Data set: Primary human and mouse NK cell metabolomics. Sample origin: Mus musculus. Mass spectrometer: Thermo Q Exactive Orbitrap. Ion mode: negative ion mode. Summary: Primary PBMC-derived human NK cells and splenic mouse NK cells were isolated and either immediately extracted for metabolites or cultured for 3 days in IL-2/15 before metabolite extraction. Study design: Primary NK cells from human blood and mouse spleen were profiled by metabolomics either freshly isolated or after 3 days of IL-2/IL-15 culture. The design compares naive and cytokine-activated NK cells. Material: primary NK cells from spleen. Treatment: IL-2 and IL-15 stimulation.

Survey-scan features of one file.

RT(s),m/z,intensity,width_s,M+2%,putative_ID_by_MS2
11,87.044,5.3e5,20,-,
14,135.944,6.4e5,13,-,
34,182.956,7.5e4,58,-,
52,154.947,4.2e4,23,-,
62,143.034,1.0e5,30,-,
64,89.023,5.3e5,27,-,
64,73.028,1.5e5,181,-,
69,87.044,5.1e5,20,-,
79,99.005,4.2e6,60,-,
79,94.980,1.4e6,45,-,
79,143.034,1.1e5,147,-,
79,182.955,8.4e4,89,-,
89,182.957,9.3e4,29,-,
91,111.019,1.9e5,306,-,
94,84.008,5.9e5,37,-,
101,182.957,8.5e4,12,-,
104,773.534,2.0e5,12,-,
104,666.060,1.3e5,12,-,
106,885.550,2.5e6,11,19,
106,834.530,1.1e6,11,-,C46H78NO10P [M-H]-
106,836.544,5.8e5,11,-,
106,883.535,4.0e5,11,-,
106,810.530,3.4e5,11,-,
106,747.518,3.3e5,14,29,
106,786.530,2.6e5,13,-,
106,857.519,2.2e5,11,-,
106,489.278,2.0e5,11,-,
106,473.283,1.8e5,11,-,
106,861.550,1.8e5,11,-,
106,812.544,1.6e5,11,25,
106,911.566,1.2e5,11,-,
106,913.580,1.2e5,9,-,
106,98.396,1.2e5,9,-,
106,332.174,9.2e4,14,-,
106,535.283,6.2e4,13,-,
106,325.167,6.1e4,11,-,
106,417.211,5.4e4,11,-,
106,909.551,5.4e4,9,-,
106,653.302,3.6e4,11,-,
108,311.169,9.6e6,11,5,C17H27O3S-
